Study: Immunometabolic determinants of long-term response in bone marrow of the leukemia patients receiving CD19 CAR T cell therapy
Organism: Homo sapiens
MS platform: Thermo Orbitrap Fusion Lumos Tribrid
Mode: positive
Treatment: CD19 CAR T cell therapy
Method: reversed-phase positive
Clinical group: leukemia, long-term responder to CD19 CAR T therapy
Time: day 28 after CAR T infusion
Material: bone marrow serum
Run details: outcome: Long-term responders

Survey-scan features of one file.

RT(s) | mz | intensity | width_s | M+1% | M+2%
97 | 123.080 | 1.1e6 | 3 | - | -
97 | 509.651 | 1.0e6 | 3 | - | -
98 | 135.055 | 2.9e6 | 2 | - | -
98 | 323.170 | 1.8e6 | 2 | - | -
98 | 140.982 | 1.7e6 | 2 | - | -
98 | 194.118 | 1.2e6 | 5 | - | -
98 | 241.155 | 9.5e5 | 3 | - | -
98 | 130.008 | 8.3e5 | 8 | - | -
98 | 129.052 | 8.0e5 | 3 | - | -
98 | 138.986 | 1.9e6 | 9 | - | -
99 | 113.034 | 2.1e6 | 2 | - | -
99 | 148.097 | 9.1e5 | 2 | - | -
99 | 121.065 | 3.0e6 | 2 | - | -
99 | 204.063 | 2.6e6 | 3 | - | -
99 | 118.065 | 2.3e6 | 2 | 11 | -
99 | 144.102 | 2.0e6 | 10 | - | -
99 | 137.060 | 2.0e6 | 2 | - | -
99 | 227.998 | 1.6e6 | 3 | - | -
99 | 183.078 | 7.9e5 | 2 | - | -
100 | 118.086 | 1.2e6 | 11 | - | -
103 | 140.982 | 2.1e6 | 7 | 8 | -
103 | 190.993 | 2.0e6 | 11 | 5 | 9
103 | 130.008 | 1.0e6 | 6 | - | -
103 | 217.960 | 8.3e5 | 6 | - | -
104 | 137.987 | 2.7e6 | 11 | 3 | -
104 | 138.986 | 2.4e6 | 9 | - | -
104 | 141.959 | 2.3e6 | 9 | - | -
104 | 162.998 | 1.5e6 | 24 | - | -
104 | 125.986 | 1.2e6 | 17 | - | -
106 | 171.113 | 3.9e6 | 3 | 9 | -
107 | 329.029 | 1.2e6 | 3 | - | -
107 | 218.005 | 1.2e6 | 5 | - | -
108 | 283.058 | 4.8e6 | 3 | 9 | -
108 | 202.997 | 3.9e6 | 5 | - | -
108 | 420.074 | 2.3e6 | 3 | 14 | -
108 | 316.033 | 2.0e6 | 3 | 8 | -
108 | 202.032 | 1.7e6 | 6 | - | -
108 | 405.110 | 1.7e6 | 3 | - | -
108 | 305.043 | 1.6e6 | 3 | - | -
108 | 244.023 | 1.5e6 | 6 | - | -
108 | 306.042 | 1.4e6 | 3 | - | -
108 | 429.090 | 1.2e6 | 2 | 21 | -
108 | 267.080 | 1.2e6 | 3 | 13 | 16
108 | 167.023 | 1.2e6 | 3 | - | -
108 | 226.013 | 1.1e6 | 5 | - | -
108 | 329.020 | 1.0e6 | 4 | - | -
108 | 299.030 | 9.4e5 | 3 | - | -
108 | 411.079 | 8.7e5 | 3 | 21 | -
108 | 321.054 | 7.8e5 | 3 | - | -
108 | 287.080 | 7.7e5 | 3 | - | -
109 | 201.991 | 7.9e5 | 5 | - | -
109 | 133.105 | 9.9e5 | 2 | - | -
110 | 138.986 | 2.3e6 | 2 | - | -
111 | 140.982 | 1.9e6 | 6 | - | -
113 | 141.959 | 2.8e6 | 7 | - | -
114 | 140.982 | 2.0e6 | 3 | 8 | -
114 | 125.986 | 1.2e6 | 3 | - | -
116 | 116.966 | 3.6e6 | 19 | - | -
116 | 167.977 | 3.5e6 | 86 | - | -
116 | 138.986 | 2.6e6 | 21 | 6 | 88
116 | 113.964 | 2.2e6 | 28 | 2 | -
116 | 128.951 | 1.2e6 | 21 | - | -
117 | 130.966 | 8.4e5 | 16 | - | -
118 | 141.959 | 3.0e6 | 5 | - | -
119 | 137.987 | 3.0e6 | 142 | - | -
121 | 226.094 | 8.8e5 | 5 | - | -
124 | 154.084 | 8.3e5 | 4 | - | -
125 | 125.986 | 1.2e6 | 2 | - | -
127 | 167.163 | 4.2e6 | 5 | 8 | -
128 | 130.008 | 1.0e6 | 9 | - | -
128 | 130.966 | 9.1e5 | 14 | - | -
129 | 126.136 | 1.8e6 | 11 | - | -
132 | 159.113 | 7.9e5 | 6 | - | -
133 | 130.008 | 1.1e6 | 16 | - | -
134 | 218.139 | 2.9e6 | 5 | 12 | -
136 | 141.959 | 3.5e6 | 19 | - | -
136 | 128.951 | 1.3e6 | 18 | - | -
136 | 184.992 | 9.0e5 | 4 | - | -
139 | 141.959 | 3.4e6 | 2 | - | -
139 | 138.986 | 2.8e6 | 74 | - | -
139 | 140.982 | 2.4e6 | 5 | - | -
142 | 126.136 | 1.6e6 | 103 | - | -
143 | 140.982 | 2.4e6 | 21 | - | -
143 | 125.986 | 1.6e6 | 15 | - | -
143 | 128.951 | 1.2e6 | 17 | - | -
146 | 113.964 | 2.2e6 | 40 | - | -
146 | 130.966 | 8.0e5 | 6 | - | -
149 | 153.066 | 5.0e6 | 6 | 8 | -
153 | 221.092 | 8.2e5 | 5 | 12 | -
156 | 184.992 | 1.3e6 | 5 | - | -
160 | 130.008 | 1.2e6 | 17 | - | -
161 | 130.966 | 8.3e5 | 10 | - | -
162 | 125.986 | 1.5e6 | 13 | - | -
164 | 140.982 | 2.4e6 | 8 | - | -
171 | 140.982 | 2.4e6 | 5 | - | -
172 | 130.966 | 8.1e5 | 17 | - | -
172 | 125.986 | 1.6e6 | 10 | - | -
175 | 125.986 | 1.5e6 | 2 | - | -
177 | 140.982 | 2.2e6 | 6 | - | -
178 | 128.951 | 1.1e6 | 3 | - | -
180 | 116.966 | 4.8e6 | 3 | - | -
180 | 130.008 | 1.2e6 | 7 | - | -
180 | 125.986 | 1.5e6 | 5 | - | -
183 | 141.959 | 3.8e6 | 54 | - | -
183 | 128.951 | 1.2e6 | 5 | - | -
183 | 130.008 | 1.1e6 | 5 | - | -
184 | 125.986 | 1.6e6 | 5 | - | -
186 | 128.951 | 1.2e6 | 8 | - | -
188 | 130.008 | 1.1e6 | 3 | - | -
188 | 140.982 | 2.2e6 | 7 | - | -
191 | 130.008 | 1.1e6 | 5 | - | -
192 | 125.986 | 1.6e6 | 10 | - | -
193 | 128.951 | 1.0e6 | 2 | - | -
196 | 140.982 | 2.3e6 | 3 | - | -
196 | 125.986 | 1.7e6 | 3 | - | -
197 | 128.951 | 1.2e6 | 5 | - | -
197 | 130.008 | 1.2e6 | 15 | - | -
200 | 116.966 | 5.6e6 | 3 | - | -
204 | 125.986 | 1.5e6 | 7 | - | -
204 | 128.951 | 1.1e6 | 3 | - | -
207 | 140.982 | 2.1e6 | 3 | - | -
209 | 151.096 | 8.2e5 | 14 | - | -
209 | 140.982 | 2.2e6 | 4 | - | -
211 | 128.951 | 1.0e6 | 7 | - | -
212 | 141.959 | 3.7e6 | 6 | 3 | -
212 | 125.986 | 1.7e6 | 21 | - | -
212 | 130.008 | 1.0e6 | 9 | - | -
215 | 128.951 | 9.8e5 | 3 | - | -
216 | 418.194 | 1.7e6 | 7 | 19 | -
217 | 138.986 | 2.5e6 | 20 | - | -
217 | 128.951 | 1.1e6 | 9 | - | -
219 | 192.066 | 2.7e6 | 6 | 9 | -
219 | 130.008 | 9.7e5 | 3 | - | -
219 | 146.060 | 9.1e5 | 6 | - | -
223 | 141.959 | 3.8e6 | 22 | - | -
227 | 140.982 | 2.1e6 | 6 | - | -
227 | 130.008 | 1.0e6 | 2 | - | -
227 | 128.951 | 1.0e6 | 4 | - | -
229 | 130.008 | 9.8e5 | 3 | - | -
229 | 135.945 | 8.4e5 | 5 | - | -
231 | 128.951 | 9.2e5 | 5 | - | -
233 | 138.986 | 2.4e6 | 24 | - | -
233 | 140.982 | 2.0e6 | 6 | - | -
236 | 130.008 | 1.0e6 | 6 | - | -
236 | 145.050 | 7.8e5 | 9 | - | -
239 | 141.959 | 3.7e6 | 10 | - | -
239 | 140.982 | 2.1e6 | 6 | - | -
239 | 125.986 | 1.6e6 | 13 | - | -
239 | 128.951 | 1.1e6 | 19 | - | -
239 | 130.008 | 1.1e6 | 5 | - | -
239 | 135.945 | 9.0e5 | 14 | - | -
239 | 153.127 | 8.6e5 | 118 | 16 | -
242 | 126.950 | 8.7e5 | 65 | - | -
243 | 125.986 | 1.7e6 | 11 | - | -
243 | 122.087 | 1.3e6 | 3 | - | -
247 | 140.982 | 1.9e6 | 6 | - | -
247 | 297.083 | 1.2e6 | 92 | - | -
247 | 145.050 | 1.0e6 | 15 | - | -
247 | 113.964 | 1.7e6 | 5 | - | -
248 | 141.959 | 3.8e6 | 4 | - | -
248 | 126.136 | 1.3e6 | 8 | - | -
248 | 117.966 | 7.8e5 | 13 | - | -
248 | 131.049 | 2.2e6 | 2 | - | -
248 | 126.950 | 1.1e6 | 13 | - | -
250 | 132.052 | 3.0e6 | 5 | - | -
250 | 188.068 | 2.1e6 | 6 | - | -
250 | 135.945 | 1.4e6 | 10 | - | -
250 | 153.127 | 1.1e6 | 59 | - | -
250 | 149.060 | 2.5e6 | 6 | - | -
250 | 138.986 | 2.2e6 | 2 | - | -
250 | 150.063 | 1.9e6 | 4 | 11 | -
250 | 107.049 | 1.3e6 | 7 | - | -
250 | 114.971 | 1.0e6 | 130 | - | -
250 | 118.065 | 9.2e5 | 4 | - | -
251 | 137.987 | 2.6e6 | 3 | - | -
251 | 189.072 | 2.1e6 | 7 | - | -
251 | 103.054 | 1.5e6 | 7 | - | -
251 | 104.058 | 1.4e6 | 6 | - | -
251 | 374.099 | 8.5e5 | 51 | - | -
251 | 168.086 | 8.0e5 | 6 | - | -
252 | 141.959 | 3.7e6 | 24 | - | -
252 | 150.063 | 2.3e6 | 3 | - | -
252 | 223.064 | 2.0e6 | 107 | - | -
252 | 140.982 | 1.9e6 | 4 | - | -
252 | 108.052 | 1.2e6 | 7 | - | -
252 | 178.289 | 1.3e6 | 8 | - | -
255 | 125.986 | 1.4e6 | 3 | - | -
255 | 128.951 | 9.0e5 | 3 | - | -
256 | 130.008 | 9.6e5 | 9 | - | -
261 | 135.945 | 9.8e5 | 7 | - | -
261 | 128.951 | 9.1e5 | 11 | - | -
264 | 194.944 | 9.6e5 | 132 | - | -
265 | 135.945 | 1.1e6 | 2 | - | -
265 | 114.971 | 1.0e6 | 13 | - | -
267 | 125.986 | 1.6e6 | 11 | - | -
267 | 138.986 | 2.4e6 | 17 | - | -
267 | 140.982 | 1.9e6 | 7 | - | -
267 | 135.945 | 1.1e6 | 3 | - | -
269 | 115.970 | 8.5e5 | 13 | - | -
269 | 126.950 | 1.1e6 | 16 | - | -
270 | 204.928 | 9.3e5 | 163 | - | -
274 | 126.950 | 9.9e5 | 3 | - | -
274 | 144.961 | 1.8e6 | 88 | - | -
274 | 130.008 | 8.3e5 | 2 | - | -
275 | 135.945 | 1.1e6 | 8 | - | -
276 | 115.970 | 8.1e5 | 2 | - | -
278 | 125.986 | 1.7e6 | 13 | - | -
278 | 130.008 | 9.0e5 | 5 | - | -
279 | 373.099 | 3.6e6 | 71 | - | -
279 | 356.070 | 1.8e6 | 50 | - | -
279 | 357.067 | 1.1e6 | 51 | - | -
279 | 145.049 | 8.2e5 | 17 | - | -
279 | 135.945 | 1.1e6 | 6 | - | -
279 | 126.950 | 1.1e6 | 12 | - | -
281 | 125.986 | 1.5e6 | 3 | - | -
283 | 135.945 | 8.6e5 | 4 | - | -
284 | 125.986 | 1.6e6 | 2 | - | -
286 | 115.970 | 8.7e5 | 6 | - | -
287 | 125.986 | 1.5e6 | 6 | 5 | -
288 | 141.959 | 3.2e6 | 40 | - | -
289 | 138.986 | 2.5e6 | 20 | - | -
290 | 130.008 | 9.1e5 | 5 | - | -
291 | 137.987 | 2.7e6 | 38 | - | -
291 | 140.982 | 2.2e6 | 15 | - | -
297 | 128.951 | 1.1e6 | 32 | - | -
298 | 138.986 | 3.0e6 | 39 | - | -
299 | 130.966 | 8.0e5 | 3 | - | -
300 | 217.960 | 1.5e6 | 95 | - | -
301 | 140.982 | 2.5e6 | 10 | - | -
301 | 186.956 | 1.7e6 | 361 | - | -
301 | 128.951 | 1.2e6 | 3 | - | -
302 | 123.080 | 8.8e5 | 10 | 11 | -
302 | 140.982 | 2.7e6 | 3 | 7 | 9
302 | 130.008 | 1.2e6 | 14 | - | -
305 | 141.978 | 4.0e6 | 234 | - | -
305 | 194.118 | 1.2e6 | 14 | - | -
305 | 181.993 | 8.9e5 | 267 | - | -
306 | 532.657 | 5.2e6 | 3 | - | -
306 | 533.058 | 5.0e6 | 3 | - | -
306 | 665.820 | 1.2e6 | 2 | 60 | -
306 | 533.459 | 1.2e6 | 2 | - | -
306 | 130.008 | 1.0e6 | 2 | - | -
306 | 665.569 | 8.5e5 | 2 | 117 | -
307 | 533.258 | 2.5e6 | 3 | - | -
309 | 137.987 | 3.3e6 | 48 | - | -
309 | 140.982 | 2.6e6 | 6 | - | -
309 | 151.061 | 7.9e5 | 3 | - | -
310 | 167.977 | 4.6e6 | 189 | - | -
310 | 130.966 | 8.0e5 | 6 | - | -
311 | 459.803 | 2.8e6 | 2 | - | -
311 | 295.129 | 1.6e6 | 3 | 16 | -
311 | 460.204 | 9.7e5 | 2 | - | -
311 | 485.422 | 8.5e5 | 2 | - | -
311 | 459.603 | 2.3e6 | 2 | - | -
311 | 460.004 | 2.0e6 | 2 | - | -
311 | 574.502 | 1.6e6 | 2 | - | -
311 | 130.008 | 1.2e6 | 9 | - | -
311 | 574.251 | 1.2e6 | 2 | 92 | -
311 | 122.096 | 9.2e5 | 6 | - | -
313 | 499.245 | 1.9e6 | 2 | 45 | -
313 | 125.986 | 1.6e6 | 39 | 5 | -
313 | 598.892 | 1.4e6 | 2 | - | -
313 | 599.093 | 1.2e6 | 2 | - | -
313 | 499.077 | 1.2e6 | 2 | 123 | -
313 | 409.769 | 1.1e6 | 2 | - | -
313 | 428.068 | 8.7e5 | 2 | - | -
313 | 599.293 | 8.3e5 | 2 | - | -
313 | 573.273 | 5.1e6 | 2 | - | -
313 | 477.895 | 4.3e6 | 2 | 54 | -
313 | 573.473 | 3.9e6 | 2 | - | -
313 | 477.728 | 3.7e6 | 2 | 111 | -
313 | 573.073 | 3.6e6 | 2 | 10 | -
313 | 573.674 | 2.1e6 | 2 | - | -
313 | 716.339 | 1.1e6 | 2 | 58 | -
313 | 573.874 | 1.0e6 | 2 | - | -
313 | 598.692 | 8.9e5 | 2 | - | -
313 | 453.162 | 8.9e5 | 3 | 18 | -
313 | 716.088 | 7.9e5 | 2 | 102 | -
317 | 130.966 | 8.6e5 | 9 | - | -
318 | 130.008 | 1.2e6 | 5 | - | -
318 | 311.124 | 1.2e6 | 3 | 19 | -
322 | 142.086 | 4.0e6 | 2 | 8 | -
322 | 187.108 | 2.5e6 | 2 | 8 | -
322 | 209.090 | 1.4e6 | 2 | - | -
322 | 170.081 | 1.3e6 | 2 | 9 | -
322 | 114.091 | 1.0e6 | 2 | - | -
322 | 302.196 | 1.1e6 | 2 | - | -
323 | 113.964 | 2.3e6 | 74 | - | -
323 | 140.982 | 2.1e6 | 18 | - | -
323 | 540.927 | 1.8e6 | 2 | 81 | -
323 | 540.760 | 1.3e6 | 2 | 154 | -
323 | 649.112 | 8.6e5 | 3 | - | -
323 | 648.911 | 8.5e5 | 2 | - | -
324 | 535.442 | 2.8e6 | 2 | - | -
324 | 535.642 | 1.9e6 | 2 | - | -
324 | 535.842 | 1.2e6 | 2 | - | -
324 | 535.241 | 1.8e6 | 2 | - | -
324 | 446.369 | 1.0e6 | 3 | 51 | -
324 | 446.536 | 8.4e5 | 2 | - | -
325 | 130.008 | 1.2e6 | 10 | - | -
325 | 128.951 | 1.3e6 | 44 | - | -
326 | 247.129 | 2.4e6 | 3 | 12 | -
327 | 232.155 | 3.4e6 | 3 | 11 | -
327 | 204.087 | 1.2e6 | 3 | 11 | -
329 | 149.966 | 1.1e6 | 68 | - | -
329 | 167.082 | 2.4e6 | 3 | 8 | -
331 | 379.712 | 1.2e6 | 2 | 40 | -
331 | 138.986 | 2.4e6 | 28 | - | -
331 | 130.008 | 1.1e6 | 2 | - | -
333 | 126.136 | 1.0e6 | 30 | - | -
333 | 232.155 | 9.3e5 | 3 | 13 | -
333 | 130.008 | 1.1e6 | 5 | - | -
335 | 125.986 | 1.4e6 | 5 | - | -
336 | 113.964 | 2.1e6 | 15 | - | -
336 | 243.183 | 1.1e6 | 2 | 22 | -
336 | 240.181 | 9.4e5 | 11 | - | -
337 | 195.123 | 4.5e6 | 15 | 9 | -
337 | 217.105 | 3.0e6 | 13 | - | -
337 | 173.128 | 1.6e6 | 3 | 10 | -
339 | 125.986 | 1.5e6 | 13 | - | -
339 | 453.162 | 1.2e6 | 2 | 21 | -
339 | 130.008 | 1.1e6 | 2 | - | -
339 | 116.966 | 8.0e5 | 5 | - | -
339 | 122.096 | 9.4e5 | 14 | - | -
340 | 463.204 | 8.1e5 | 2 | 52 | -
341 | 140.982 | 1.6e6 | 3 | - | -
341 | 162.998 | 4.2e6 | 34 | - | -
341 | 158.003 | 2.7e6 | 275 | 5 | -
341 | 137.987 | 2.5e6 | 12 | - | -
341 | 153.998 | 1.7e6 | 91 | 4 | -
342 | 464.213 | 1.4e6 | 2 | 76 | -
342 | 130.008 | 1.1e6 | 9 | - | -
343 | 243.183 | 5.6e6 | 2 | 28 | -
343 | 485.358 | 1.7e6 | 3 | 26 | -
344 | 124.076 | 1.1e6 | 2 | - | -
344 | 157.084 | 1.0e6 | 3 | - | -
344 | 133.076 | 1.3e6 | 4 | - | -
345 | 126.136 | 1.0e6 | 6 | - | -
345 | 143.040 | 8.4e5 | 32 | - | -
345 | 206.094 | 1.1e6 | 2 | - | -
346 | 130.065 | 5.0e6 | 3 | 9 | -
346 | 143.073 | 4.5e6 | 2 | 8 | -
346 | 409.187 | 4.4e6 | 2 | - | -
346 | 117.057 | 3.5e6 | 2 | 6 | -
346 | 142.065 | 3.0e6 | 2 | - | -
346 | 115.054 | 2.3e6 | 2 | - | -
346 | 160.076 | 2.3e6 | 3 | 8 | -
346 | 472.683 | 2.2e6 | 2 | 39 | -
346 | 1148.446 | 1.8e6 | 2 | - | -
346 | 227.079 | 1.7e6 | 3 | - | -
346 | 189.068 | 1.6e6 | 2 | - | -
346 | 657.193 | 1.4e6 | 2 | 34 | -
346 | 503.647 | 1.3e6 | 2 | 45 | -
346 | 491.656 | 1.1e6 | 2 | 49 | -
346 | 471.114 | 1.1e6 | 2 | - | -
346 | 221.092 | 1.0e6 | 3 | - | -
346 | 966.339 | 9.5e5 | 2 | 46 | -
346 | 469.996 | 9.4e5 | 2 | - | -
346 | 447.134 | 8.7e5 | 2 | - | -
347 | 221.170 | 1.1e6 | 2 | - | -
347 | 346.222 | 9.8e5 | 2 | - | -
348 | 126.091 | 1.6e6 | 2 | - | -
349 | 125.986 | 1.5e6 | 3 | - | -
349 | 130.008 | 1.1e6 | 4 | - | -
350 | 140.982 | 1.5e6 | 14 | - | -
351 | 141.959 | 9.1e5 | 5 | - | -
351 | 128.951 | 1.2e6 | 8 | - | -
352 | 197.128 | 1.4e6 | 2 | 10 | -
353 | 137.096 | 2.6e6 | 2 | 8 | -
353 | 119.086 | 1.3e6 | 2 | - | -
353 | 155.107 | 1.0e6 | 2 | - | -
353 | 126.136 | 9.2e5 | 4 | - | -
354 | 130.008 | 9.4e5 | 3 | 6 | -
354 | 188.092 | 8.8e5 | 2 | - | -
355 | 137.987 | 2.2e6 | 32 | - | -
355 | 125.986 | 1.4e6 | 10 | - | -
355 | 307.140 | 1.2e6 | 2 | - | -
355 | 239.149 | 3.8e6 | 5 | 12 | -
355 | 261.131 | 1.7e6 | 4 | 9 | -
355 | 128.951 | 1.1e6 | 3 | - | -
355 | 143.040 | 9.9e5 | 12 | - | -
356 | 293.191 | 1.1e6 | 3 | 37 | -
356 | 141.959 | 8.4e5 | 9 | - | -
356 | 284.207 | 7.7e5 | 4 | 11 | -
356 | 585.375 | 7.7e5 | 3 | 35 | -
356 | 208.116 | 1.0e6 | 3 | - | -
356 | 207.113 | 9.5e5 | 3 | - | -
357 | 316.212 | 9.9e5 | 2 | - | -
357 | 607.805 | 1.5e6 | 2 | 77 | -
357 | 467.178 | 8.9e5 | 2 | - | -
358 | 577.515 | 1.4e6 | 3 | - | -
358 | 577.716 | 1.3e6 | 3 | - | -
358 | 577.314 | 9.4e5 | 3 | - | -
359 | 134.552 | 1.8e6 | 2 | - | -
359 | 363.201 | 1.7e6 | 2 | 19 | -
359 | 146.060 | 1.4e6 | 2 | - | -
359 | 316.036 | 1.1e6 | 3 | - | -
359 | 190.087 | 1.1e6 | 2 | - | -
359 | 255.066 | 1.1e6 | 3 | - | -
359 | 251.051 | 1.0e6 | 3 | - | -
